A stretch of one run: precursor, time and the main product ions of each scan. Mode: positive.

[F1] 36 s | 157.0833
82.0327 19, 97.0272 35, 97.0628 11, 106.9734 10, 106.9969 10
112.0729 19, 113.0178 14, 113.0397 9, 125.0063 11, 130.0483 11
133.0335 16, 133.9743 8, 138.9964 8, 140.0358 17, 141.0873 9
141.9592 9, 147.0322 19, 157.0833 100

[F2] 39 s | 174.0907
81.0325 8, 97.0523 4, 115.0503 5, 130.0709 4, 144.0803 5
145.0833 5, 148.0764 4, 149.9312 8, 150.0148 7, 151.0117 13
151.0359 6, 162.0342 6, 163.0083 7, 171.0352 12, 174.0911 100

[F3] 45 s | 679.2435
221.0769 2, 228.1230 2, 236.0704 3, 236.1034 2, 274.0748 2
295.0580 2, 313.0934 2, 330.1562 2, 337.0137 4, 337.0553 3
337.1052 41, 338.0375 2, 338.1147 7, 339.1118 3, 339.2121 2
361.9190 2, 365.0721 2, 365.1361 100, 366.1381 14, 367.1489 6
411.0679 2, 420.0638 2, 425.0753 2, 431.1110 2, 434.8872 2
443.1201 2, 463.1086 2, 465.1252 2, 501.0202 3, 532.1058 2
547.9135 2, 565.9028 2, 588.9382 2, 592.1895 3, 592.6453 3
596.6431 2

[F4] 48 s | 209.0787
97.0622 11, 98.9735 7, 105.0334 31, 109.0504 8, 123.0420 12
129.1028 9, 132.0420 5, 143.0508 6, 144.0465 8, 146.9999 6
149.0378 7, 149.0625 40, 160.9866 7, 162.0538 24, 163.0603 14
168.0532 7, 184.9702 12, 186.0034 11, 192.0965 8, 193.0887 8
196.1033 12, 199.0775 6, 203.0170 11, 206.0800 7, 209.0772 100

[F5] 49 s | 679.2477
118.0845 4, 123.0493 3, 127.0422 3, 135.0783 3, 175.0886 3
197.0132 3, 198.0116 3, 271.1261 3, 287.0429 3, 300.0607 3
337.1033 82, 338.1098 13, 339.1135 4, 360.1458 2, 363.1678 3
365.0789 6, 365.1364 100, 366.1399 27, 369.1312 4, 374.0596 3
396.0866 3, 397.0802 2, 417.7441 2, 470.0446 3, 476.2986 3
483.1391 4, 496.5655 3, 498.1055 3, 512.5936 3, 530.0359 3
551.7061 2, 563.0876 3, 570.6797 3, 587.5273 3, 620.1339 3
674.1210 3

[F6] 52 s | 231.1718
99.0786 20, 105.0358 50, 141.9283 21, 148.1465 26, 151.0735 21
160.9863 16, 173.0634 30, 174.0006 21, 177.1601 22, 179.0376 26
182.0286 30, 184.9733 15, 187.0989 19, 190.0329 17, 197.0615 18
197.0790 17, 200.9879 37, 215.0250 14, 218.0733 23, 219.0604 25
221.0412 21, 221.1365 21, 231.1691 100

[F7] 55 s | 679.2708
105.0300 4, 143.1050 4, 149.0651 3, 197.0596 3, 240.0899 3
243.0872 3, 259.0871 3, 260.0503 4, 271.1041 3, 273.1232 5
283.0406 3, 291.0749 4, 300.0393 4, 303.1270 3, 333.0859 3
336.8853 4, 337.1058 72, 338.0991 10, 339.1066 5, 340.1218 3
347.1386 5, 356.9394 4, 360.0700 3, 365.1354 100, 366.1392 31
367.1414 8, 400.1158 8, 431.1169 4, 440.0768 3, 482.0389 4
545.4792 7, 546.6190 4, 549.6210 3, 561.6495 4, 593.5607 3
605.0439 3

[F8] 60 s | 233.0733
84.0546 6, 95.0320 5, 105.0337 10, 114.0518 4, 142.9990 9
147.0339 3, 153.0913 4, 157.1264 7, 170.0990 6, 189.1256 4
197.0159 4, 200.0702 5, 203.0521 10, 205.0717 8, 207.0603 4
209.0605 4, 215.0173 8, 216.1100 6, 218.0566 9, 222.0614 8
225.0632 6, 233.0768 100

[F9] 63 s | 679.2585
148.0945 2, 192.0101 2, 201.0063 2, 241.0325 2, 243.0996 2
244.1063 3, 261.1351 2, 267.0571 3, 281.1030 3, 289.0841 3
317.1290 3, 317.1608 2, 337.1046 41, 338.1075 10, 351.9998 3
363.1492 4, 363.2354 2, 365.1365 100, 366.0731 3, 366.1394 13
367.1455 6, 368.8885 2, 369.1709 3, 400.8181 2, 406.1770 2
416.0201 2, 424.1088 2, 424.9825 2, 457.0437 2, 468.9442 3
492.0229 3, 506.0515 2, 568.5668 3, 592.1791 3, 604.9958 2
655.4073 2

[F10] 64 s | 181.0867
95.9704 26, 113.9617 32, 115.9764 32, 116.9869 50, 124.0497 100
125.0392 26, 129.9843 52, 134.9392 48, 137.0648 36, 139.9605 30
141.9562 68, 142.0630 35, 145.0487 44, 153.0879 32, 155.0302 44
157.9498 27, 159.9592 47, 162.0920 27, 163.1060 30, 177.9776 27
179.0444 32

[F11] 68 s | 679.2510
163.0751 3, 165.0726 4, 167.0779 3, 179.0223 3, 190.0351 3
198.0122 3, 229.0456 3, 245.0417 3, 259.0481 3, 267.0141 3
273.0798 3, 289.0481 4, 304.9467 3, 315.0475 4, 321.9882 4
337.1044 63, 338.1078 12, 365.0964 8, 365.1352 100, 366.1446 33
367.1365 3, 383.0106 4, 391.0784 3, 401.1073 3, 402.4543 3
420.0107 4, 435.0571 3, 442.4496 4, 455.4984 4, 465.6624 3
502.0240 3, 509.5120 3, 547.1686 4, 585.2077 5, 612.9225 4
635.1627 4

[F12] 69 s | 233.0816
81.0349 5, 95.0857 3, 105.0302 10, 109.0487 4, 109.1017 3
135.0310 4, 139.9988 4, 152.9932 5, 160.0778 3, 163.0751 3
176.1033 4, 178.9881 4, 193.0391 5, 194.0735 3, 197.0096 10
210.0176 3, 211.0801 5, 211.9352 5, 215.0283 3, 217.1105 3
219.0572 5, 229.0723 3, 233.0777 100

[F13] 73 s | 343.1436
79.0185 2, 105.0323 13, 118.0468 2, 123.0453 2, 125.0930 2
145.0509 2, 148.0774 3, 153.0216 2, 153.0752 3, 159.0205 3
163.0760 100, 163.8144 3, 164.0787 16, 165.0495 3, 172.9423 2
179.0572 2, 181.0211 3, 205.0845 2, 216.1055 4, 226.0269 3
228.9687 4, 230.0506 2, 238.9953 2, 251.0671 3, 263.0717 2
276.9794 3, 278.1433 2, 279.0890 2, 283.0228 2, 290.0750 4
295.9866 2, 296.1039 5, 312.9780 2, 341.0108 3, 341.0584 2
341.1498 4

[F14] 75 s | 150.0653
77.0385 6, 78.9841 11, 81.0705 9, 89.0542 6, 105.0331 45
106.0389 16, 121.0289 7, 122.0192 7, 141.0632 11, 150.0642 100

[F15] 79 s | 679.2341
149.0603 3, 161.0640 3, 211.1452 2, 215.0190 4, 221.0725 2
243.0999 5, 249.0365 2, 284.9905 2, 285.0650 2, 291.0877 2
315.6958 3, 317.0580 3, 331.2200 2, 337.1026 64, 338.1096 11
339.1089 2, 344.0143 2, 355.1945 2, 365.1364 100, 365.2117 3
366.0896 5, 366.1374 19, 367.1376 7, 373.7363 3, 389.0935 4
390.1052 3, 431.4864 2, 456.9213 2, 462.5577 2, 464.1494 2
517.1517 2, 526.1719 2, 533.2032 3, 554.0759 4, 574.8970 2
591.9739 2

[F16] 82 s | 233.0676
77.0392 12, 84.0808 14, 97.0660 18, 102.0566 100, 105.0325 57
120.0794 14, 134.0901 16, 140.0791 25, 146.0629 22, 176.9804 11
178.0871 16, 183.1117 23, 188.0709 86, 196.9966 20, 202.0500 21
206.0256 17, 209.0699 17, 215.0186 35, 216.0763 17, 218.0688 65
221.0811 17, 225.0429 16, 227.9587 16

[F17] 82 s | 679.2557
125.0975 2, 160.9884 2, 161.1054 2, 179.0368 2, 243.0968 2
249.0849 2, 260.0881 2, 289.0111 3, 291.0865 2, 316.0866 2
337.1040 40, 338.1132 10, 339.1149 2, 365.0164 2, 365.0509 2
365.1370 100, 366.0829 2, 366.1398 34, 367.1359 3, 401.0994 2
446.0792 2, 477.0418 3, 479.4319 2, 479.7722 2, 485.1134 3
502.0323 2, 505.1332 2, 508.9421 2, 574.6880 3, 580.2517 2
580.5864 2, 585.5280 3, 586.0884 2, 606.6282 2, 676.2531 2
679.2559 2

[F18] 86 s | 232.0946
93.0682 14, 105.0329 47, 116.9972 11, 127.0779 18, 128.0499 9
151.0596 16, 163.0730 11, 175.0540 11, 178.9736 15, 188.0710 36
188.9203 13, 190.9920 8, 191.0270 17, 192.0469 28, 195.0751 12
200.0413 15, 209.0662 15, 210.9486 11, 214.9917 16, 215.0145 10
216.0249 11, 217.0943 13, 218.0695 36, 232.0959 100

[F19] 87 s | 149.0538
77.0219 6, 104.0104 8, 105.0332 100, 121.0404 7

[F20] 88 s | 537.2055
105.0341 2, 127.1190 3, 139.0378 2, 185.1152 2, 205.0214 4
223.0947 2, 225.1118 14, 235.0899 3, 237.0523 3, 274.0370 3
275.0192 2, 286.0530 3, 301.0789 2, 327.0984 4, 328.0909 3
331.2683 3, 332.9583 4, 337.0179 2, 337.1052 100, 338.1077 27
339.1054 5, 344.0340 3, 344.0918 2, 346.1642 3, 372.1469 4
377.1152 6, 399.0596 3, 406.8435 2, 418.0878 3, 448.8683 2
451.0418 3, 472.0761 3, 483.0789 3, 497.0976 3, 507.4953 4
509.0434 3

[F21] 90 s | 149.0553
84.9591 1, 95.0518 2, 98.9968 1, 104.9239 2, 105.0325 28
106.0337 3, 121.0222 2, 122.0205 2, 132.0001 2, 135.0486 3
138.0666 4, 139.9825 1, 149.0585 100

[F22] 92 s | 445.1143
123.0460 50, 128.0659 40, 139.0395 100, 153.0802 34, 188.9124 31
199.0655 34, 207.0667 48, 213.0444 33, 233.0785 33, 235.0277 50
242.1713 29, 243.0309 43, 245.1475 34, 246.9173 31, 257.0349 31
266.0950 34, 279.1368 50, 299.1223 95, 323.0569 29, 325.9732 40
337.1079 93, 339.8617 34, 354.1365 36, 357.1411 45, 368.1106 29
388.1332 29, 393.1124 66, 400.1659 50, 401.0305 29, 405.1179 41
425.1493 33, 425.2800 31, 427.1410 33, 429.2000 45, 433.7943 43
443.3335 50

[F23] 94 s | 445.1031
128.0767 7, 132.1063 6, 139.0405 6, 142.0834 8, 147.0455 7
151.0384 7, 155.1067 7, 168.0717 6, 172.0153 11, 181.0521 6
197.0074 6, 197.0351 9, 197.0628 6, 201.0025 7, 209.0783 6
215.0236 6, 219.0225 6, 224.1392 10, 231.0145 6, 232.0082 6
233.0772 18, 233.8039 6, 237.1116 6, 244.0564 8, 287.0818 6
291.0960 11, 312.7881 7, 333.0928 6, 346.9810 6, 348.0443 6
351.9969 6, 365.0475 7, 420.1055 8, 423.4742 12, 426.1308 7
445.1090 100

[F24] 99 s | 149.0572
105.0331 39, 106.0351 6, 122.0168 2, 130.0062 3, 141.0355 2
149.0590 100

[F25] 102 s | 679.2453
106.0338 2, 111.0413 3, 148.0601 2, 151.0379 2, 225.0069 2
237.0495 4, 245.9832 2, 247.2049 2, 255.0469 3, 257.0313 2
295.0552 2, 326.1603 2, 337.0522 2, 337.1049 50, 338.0295 2
338.1077 6, 355.8645 3, 365.0684 3, 365.1351 100, 366.0599 3
366.1372 22, 367.1403 3, 368.9933 2, 382.0490 2, 407.0572 2
412.4046 2, 421.2384 3, 453.6851 2, 463.0824 2, 481.1579 2
489.6819 5, 493.2188 2, 558.1241 2, 643.1051 2, 647.8905 2
676.2410 2

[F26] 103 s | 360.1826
91.0556 6, 101.0709 6, 105.0346 9, 115.0045 6, 129.0671 5
139.0031 7, 144.0918 5, 154.0567 7, 161.1101 7, 163.0752 100
164.0765 10, 166.0897 6, 166.1247 7, 173.0886 6, 181.0489 19
182.0524 8, 191.0529 7, 191.0779 9, 197.1221 7, 198.0077 7
209.0446 7, 219.0388 7, 233.0494 9, 262.0880 8, 273.0405 7
279.0499 7, 285.0620 13, 296.8492 6, 302.1346 7, 317.1430 6
325.0666 7, 326.0458 6, 326.1104 6, 330.7614 8, 340.8046 5
343.0423 5

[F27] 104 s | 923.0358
229.9188 10, 245.9357 6, 247.9319 27, 248.9166 6, 250.9109 10
268.9227 7, 299.9258 7, 319.9378 6, 321.9285 21, 341.9352 11
431.9456 8, 433.9413 8, 451.9578 7, 453.9503 13, 454.9413 5
523.9513 5, 545.9581 11, 563.9601 6, 565.9598 32, 566.9542 6
655.9699 8, 657.9759 7, 677.9786 66, 678.9822 11, 769.9935 5
789.9899 100, 790.9962 23

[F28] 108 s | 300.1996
89.0607 32, 90.0646 4, 93.0747 4, 97.0296 4, 119.0862 4
123.0628 5, 123.1184 4, 124.0715 4, 133.0869 16, 134.0696 5
134.0931 4, 137.0572 13, 142.0665 4, 143.1211 5, 144.0920 5
147.0834 5, 156.0780 5, 177.1112 10, 178.1127 8, 183.1000 4
185.0812 4, 193.0521 4, 195.1039 4, 209.1055 4, 214.1064 5
223.0644 4, 250.9389 4, 257.2421 4, 270.0388 5, 281.1551 8
282.1084 4, 282.1662 5, 283.1252 7, 283.1746 100, 284.1786 19
285.1752 6

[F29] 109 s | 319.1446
126.0699 6, 134.0617 7, 137.0676 6, 139.0376 6, 142.1007 6
142.9571 10, 151.0644 17, 161.0642 8, 163.0865 6, 177.0896 7
188.0498 8, 189.0339 8, 200.0699 6, 209.0804 6, 233.1401 8
242.0939 6, 243.1005 8, 245.1053 6, 253.1304 7, 254.1717 9
259.0863 6, 260.0761 7, 261.1595 8, 272.0716 7, 277.1286 42
278.1327 10, 297.0458 6, 299.0257 9, 302.0986 9, 302.1362 10
313.8971 6, 314.8908 9, 317.1375 11, 317.1843 9, 317.2209 8
319.1404 100

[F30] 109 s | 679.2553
148.9943 2, 179.0035 2, 181.0523 2, 186.0844 2, 193.0479 2
235.0497 2, 235.0862 2, 237.0819 3, 239.1402 2, 255.0810 2
276.0356 3, 304.8771 2, 308.8810 2, 334.1287 2, 337.1043 52
338.1074 12, 351.9803 2, 357.1598 3, 365.0425 2, 365.0814 3
365.1357 100, 366.1375 18, 367.1436 8, 373.0406 2, 414.0482 2
438.1109 2, 451.0455 2, 470.1404 2, 473.0451 2, 480.0289 3
511.0733 2, 512.0466 2, 518.0873 2, 519.1470 2, 581.0847 2
591.0891 3

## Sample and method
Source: Homo sapiens
Acquired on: maXis
Preparation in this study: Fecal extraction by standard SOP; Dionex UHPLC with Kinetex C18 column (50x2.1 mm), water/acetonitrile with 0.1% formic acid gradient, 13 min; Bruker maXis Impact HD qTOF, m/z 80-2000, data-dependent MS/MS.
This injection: material: feces
Data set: Danone fermentation study
Keywords: fecal, fermentation, fermented foods
Repository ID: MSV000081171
